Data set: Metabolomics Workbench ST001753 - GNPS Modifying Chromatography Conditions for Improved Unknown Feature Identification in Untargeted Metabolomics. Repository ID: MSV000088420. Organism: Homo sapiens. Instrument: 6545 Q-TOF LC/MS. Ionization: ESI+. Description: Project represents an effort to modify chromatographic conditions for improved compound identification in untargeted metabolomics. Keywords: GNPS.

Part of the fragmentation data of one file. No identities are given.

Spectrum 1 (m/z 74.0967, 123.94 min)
44.0505	33
46.0656	100
74.0970	27

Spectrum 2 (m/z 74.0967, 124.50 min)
44.0503	17
45.0579	5
46.0660	100
74.0970	17

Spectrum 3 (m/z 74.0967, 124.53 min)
44.0501	29
46.0658	100
74.0966	21

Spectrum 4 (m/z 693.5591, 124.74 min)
97.1002	1
161.1310	1
325.2138	15
326.2150	1
693.5570	100

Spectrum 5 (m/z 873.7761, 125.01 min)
263.2358	5
574.4899	6
575.5029	49
576.5065	100
577.5135	10
599.5027	23
600.5068	56
601.5159	10
602.5211	5
856.7472	24
873.7736	46

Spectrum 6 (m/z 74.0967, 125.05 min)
44.0502	25
46.0659	100
74.0966	22

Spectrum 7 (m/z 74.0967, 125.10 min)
44.0500	29
45.0580	9
46.0658	100
74.0970	19

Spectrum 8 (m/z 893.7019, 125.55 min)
531.9687	1
671.5413	1
768.1851	1
893.6974	100

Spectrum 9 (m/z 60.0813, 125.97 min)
44.0502	100
45.0579	49
60.0817	48

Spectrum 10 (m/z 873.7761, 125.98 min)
261.2193	8
263.2357	6
573.4861	14
574.4892	31
575.5012	51
576.5052	100
577.5157	23
578.5209	30
599.5021	36
600.5057	86
601.5148	12
602.5200	9
856.7454	33
873.7712	68

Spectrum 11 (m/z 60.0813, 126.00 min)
44.0502	100
45.0577	24
60.0820	9

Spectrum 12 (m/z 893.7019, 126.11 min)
85.1009	1
95.0873	2
100.1108	1
226.9514	1
303.2247	1
317.2135	1
382.1600	1
413.9398	1
498.8994	1
621.2592	1
621.8339	1
726.5607	1
893.6990	100

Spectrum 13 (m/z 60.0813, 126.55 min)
42.0342	4
44.0503	100
45.0581	22
60.0809	6

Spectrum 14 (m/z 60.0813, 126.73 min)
44.0500	100
45.0576	32
60.0808	13

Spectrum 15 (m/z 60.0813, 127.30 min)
44.0502	100
45.0575	31
60.0817	9

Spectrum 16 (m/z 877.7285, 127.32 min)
74.0967	1
577.5177	6
578.5214	13
579.5239	1
599.4995	1
603.5330	2
604.5365	7
621.4843	1
877.7258	100

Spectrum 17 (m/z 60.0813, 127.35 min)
44.0503	100
45.0577	26
60.0810	15

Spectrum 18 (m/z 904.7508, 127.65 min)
46.0657	5
100.1120	24
904.7430	100

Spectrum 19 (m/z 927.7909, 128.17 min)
46.0657	100

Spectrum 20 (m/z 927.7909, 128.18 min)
46.0657	100

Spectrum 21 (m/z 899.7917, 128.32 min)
263.2354	6
599.5023	24
600.5058	54
601.5177	50
602.5218	100
603.5256	9
882.7612	28
899.7881	58

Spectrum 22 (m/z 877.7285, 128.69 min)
46.0660	5
74.0983	1
263.2323	1
576.5022	2
577.5179	7
578.5188	16
579.5408	3
580.5348	1
595.4626	2
603.5317	4
604.5377	12
605.5428	2
621.4824	2
877.7232	100

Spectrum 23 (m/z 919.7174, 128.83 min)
125.1304	1
226.9481	1
919.7122	100

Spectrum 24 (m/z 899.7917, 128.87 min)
263.2350	6
599.5021	31
600.5052	71
601.5169	60
602.5215	100
603.5298	14
604.5366	6
882.7617	33
883.7661	5
899.7878	66

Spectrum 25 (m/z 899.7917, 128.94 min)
263.2350	7
599.5020	34
600.5052	79
601.5167	61
602.5209	100
603.5291	16
604.5362	8
882.7609	35
883.7675	5
899.7866	62

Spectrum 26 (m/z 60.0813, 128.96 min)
44.0501	100
45.0581	30
60.0806	10

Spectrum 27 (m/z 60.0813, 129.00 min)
43.0175	5
43.0295	4
44.0502	100
45.0579	17
60.0807	8

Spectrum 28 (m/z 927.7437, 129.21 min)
46.0659	91
927.7386	100

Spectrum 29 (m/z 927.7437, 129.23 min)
46.0657	81
927.7382	100

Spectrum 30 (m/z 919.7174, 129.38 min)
86.0951	3
90.9749	2
256.2494	1
287.2011	1
430.9082	1
540.8707	1
783.9738	1
851.6344	1
919.7154	100

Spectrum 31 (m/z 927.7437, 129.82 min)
46.0657	12
71.0866	1
671.4971	1
927.7390	100

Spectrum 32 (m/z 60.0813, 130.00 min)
44.0502	100
45.0581	32
60.0809	19

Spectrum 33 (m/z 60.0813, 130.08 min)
44.0504	100
45.0580	39
60.0813	10

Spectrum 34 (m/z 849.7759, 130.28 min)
549.4866	45
550.4904	100
551.4949	7
575.5017	21
576.5057	51
577.5159	21
578.5214	41
603.5342	8
604.5368	20
849.7729	28

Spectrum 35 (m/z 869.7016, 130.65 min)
226.9443	1
289.2855	1
431.2724	1
587.4923	1
615.4575	1
664.9121	1
761.0787	1
869.6990	100

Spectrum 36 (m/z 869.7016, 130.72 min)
92.9807	1
226.9483	2
265.2472	2
538.9025	1
573.4842	1
599.5075	1
601.5071	1
687.7012	1
693.1452	1
758.8245	1
775.0333	1
810.1208	1
852.7218	1
869.7005	100

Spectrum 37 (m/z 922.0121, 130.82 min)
111.1160	2
121.0992	1
135.1171	1
265.2524	1
293.2266	2
311.2359	5
339.2917	2
577.5172	28
623.5024	4
649.5148	5
853.7201	14
854.7255	5
905.7530	4
922.0092	100

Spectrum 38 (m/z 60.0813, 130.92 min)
43.0179	5
44.0502	100
45.0578	26
60.0806	18

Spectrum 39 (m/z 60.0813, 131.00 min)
42.0333	5
43.0175	4
44.0501	100
45.0577	23
60.0813	20

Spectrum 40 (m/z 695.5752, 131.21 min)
327.2280	11
328.2327	1
369.3499	1
695.5736	100

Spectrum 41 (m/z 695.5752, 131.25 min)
327.2281	12
328.2318	1
369.3500	1
695.5736	100

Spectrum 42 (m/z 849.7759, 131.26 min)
263.2338	5
549.4846	18
550.4897	35
551.5015	21
552.5056	35
575.5025	39
576.5052	100
577.5136	19
578.5209	26
604.5381	6
849.7712	32

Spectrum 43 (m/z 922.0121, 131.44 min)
71.0856	2
131.0835	1
171.1168	1
227.1779	3
293.2228	1
311.2359	4
339.2902	1
577.5167	27
623.5043	5
649.5180	4
853.7219	12
854.7225	5
905.7615	3
922.0071	100

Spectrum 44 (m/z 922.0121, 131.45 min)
121.1017	3
135.1152	1
149.1284	1
293.2235	2
311.2349	5
313.2726	1
577.5161	27
601.5075	1
623.5009	5
649.5140	5
853.7209	19
854.7232	8
905.7585	2
922.0084	100

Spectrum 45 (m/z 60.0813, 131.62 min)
44.0501	100
45.0573	30
60.0818	21

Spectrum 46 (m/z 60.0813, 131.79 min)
44.0503	100
45.0582	31
60.0807	16

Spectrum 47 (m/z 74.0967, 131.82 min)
44.0504	35
45.0575	5
46.0658	100
74.0964	14

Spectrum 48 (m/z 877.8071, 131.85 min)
46.0658	100
577.5168	13
578.5208	34
603.5319	9
604.5359	18
877.8035	14

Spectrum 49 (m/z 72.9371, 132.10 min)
42.0348	9
43.0189	7
44.0500	57
55.9346	100
55.9572	10
72.9373	58

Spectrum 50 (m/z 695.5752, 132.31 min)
327.2281	13
328.2320	1
369.3487	1
695.5740	100

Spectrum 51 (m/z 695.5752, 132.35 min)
327.2277	12
328.2301	1
369.3481	1
695.5735	100

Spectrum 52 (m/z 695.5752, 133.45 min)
327.2278	14
328.2295	1
369.3490	1
695.5728	100

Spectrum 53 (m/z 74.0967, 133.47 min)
44.0498	34
45.0574	5
46.0657	100
74.0967	27

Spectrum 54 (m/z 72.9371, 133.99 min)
44.0498	57
44.9989	14
45.0327	7
55.9350	100
72.9373	63

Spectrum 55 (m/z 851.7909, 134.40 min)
550.4905	11
551.5004	30
552.5056	85
577.5173	41
578.5207	100
579.5265	12
580.5302	5
606.5444	4
851.7830	14

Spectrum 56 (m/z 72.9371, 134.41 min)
42.0345	12
44.0501	22
55.9351	100
72.9372	48

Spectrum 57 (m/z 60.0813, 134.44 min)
44.0502	100
45.0578	34
60.0810	16

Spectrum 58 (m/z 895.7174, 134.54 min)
100.9361	1
420.9124	2
552.4917	1
556.8606	2
692.8328	2
731.9261	1
760.8096	1
828.5493	1
863.7383	1
895.7130	100

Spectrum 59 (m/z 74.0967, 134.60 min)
44.0501	20
46.0659	100
74.0966	15

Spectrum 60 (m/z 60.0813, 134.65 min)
44.0502	100
45.0576	20
60.0815	10

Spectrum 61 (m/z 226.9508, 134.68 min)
57.0693	6
69.0706	4
90.8757	10
90.9762	100
120.9841	6
137.0067	12
152.0790	5
167.0137	6
170.0823	5

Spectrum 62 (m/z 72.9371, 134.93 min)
42.0339	31
44.0504	100
45.0339	19
55.9346	92
56.0497	10
56.1501	4
57.0586	10
71.0677	10
72.9373	92

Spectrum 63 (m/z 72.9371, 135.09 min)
42.0336	6
44.0134	16
44.0502	33
45.0347	3
46.0657	6
55.9345	59
72.9373	100

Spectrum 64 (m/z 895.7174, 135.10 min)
419.8640	1
895.7133	100

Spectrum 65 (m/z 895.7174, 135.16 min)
226.9532	1
420.8869	1
759.6779	1
895.7146	100

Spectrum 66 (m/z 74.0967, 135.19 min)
44.0504	34
46.0656	100
74.0970	23

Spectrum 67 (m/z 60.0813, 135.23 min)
43.0293	8
44.0501	100
45.0579	60
60.0814	13

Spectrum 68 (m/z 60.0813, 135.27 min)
43.0373	4
44.0502	100
45.0581	43
60.0816	38

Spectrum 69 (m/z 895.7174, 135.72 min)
226.9463	1
488.8750	1
728.2637	1
895.7130	100

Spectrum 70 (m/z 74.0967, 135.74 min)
44.0503	49
45.0580	5
46.0659	100
74.0969	29

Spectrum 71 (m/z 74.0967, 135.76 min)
44.0503	36
45.0579	8
46.0658	100
74.0970	38

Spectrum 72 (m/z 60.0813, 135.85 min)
44.0504	100
45.0577	18
60.0812	23

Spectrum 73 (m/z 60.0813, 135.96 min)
44.0503	100
45.0579	30
60.0808	6

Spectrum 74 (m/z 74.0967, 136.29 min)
42.0339	4
44.0505	37
45.0577	5
46.0661	100
74.0971	24

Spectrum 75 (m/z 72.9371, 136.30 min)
42.0345	13
44.0501	56
55.9352	100
56.0488	5
57.0584	7
72.9378	61

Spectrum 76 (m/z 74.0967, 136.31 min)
44.0503	27
46.0658	100
74.0970	26

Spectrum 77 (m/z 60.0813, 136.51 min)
44.0502	100
45.0581	39
60.0812	7

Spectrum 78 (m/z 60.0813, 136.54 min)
44.0502	100
45.0580	25
60.0811	18

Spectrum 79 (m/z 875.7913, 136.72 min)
263.2357	10
575.5008	46
576.5054	93
577.5164	51
578.5212	94
579.5250	8
601.5175	44
602.5214	100
603.5266	8
604.5374	6
858.7619	10
875.7878	69

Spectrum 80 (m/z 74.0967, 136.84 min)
44.0503	33
45.0581	5
46.0659	100
74.0968	20

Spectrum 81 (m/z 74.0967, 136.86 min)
42.0351	5
44.0502	45
45.0583	7
46.0660	100
74.0966	24

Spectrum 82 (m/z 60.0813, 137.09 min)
41.0386	5
44.0503	100
45.0576	47
60.0820	17

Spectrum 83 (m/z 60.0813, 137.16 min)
43.0180	4
44.0502	100
45.0578	33
60.0814	9

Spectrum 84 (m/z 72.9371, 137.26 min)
41.0391	6
42.0342	17
44.0504	78
45.0524	9
55.9346	74
56.0488	4
72.9367	100

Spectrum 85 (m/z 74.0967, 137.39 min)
44.0502	33
45.0579	6
46.0658	100
74.0968	13

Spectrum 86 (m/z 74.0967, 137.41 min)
44.0501	43
45.0582	5
46.0658	100
74.0964	16

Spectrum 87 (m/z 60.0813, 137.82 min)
43.0195	12
44.0503	100
45.0580	55
60.0812	23

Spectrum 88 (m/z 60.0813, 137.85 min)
44.0502	100
45.0578	24
60.0811	41

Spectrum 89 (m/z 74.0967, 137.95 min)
44.0503	36
45.0577	10
46.0657	100
74.0965	36

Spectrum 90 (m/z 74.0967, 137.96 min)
44.0502	40
45.0575	5
46.0658	100
74.0965	26

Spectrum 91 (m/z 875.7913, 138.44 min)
552.5034	4
575.5023	8
576.5047	28
577.5178	100
578.5203	25
601.5209	11
602.5189	27
603.5325	49
875.7865	21
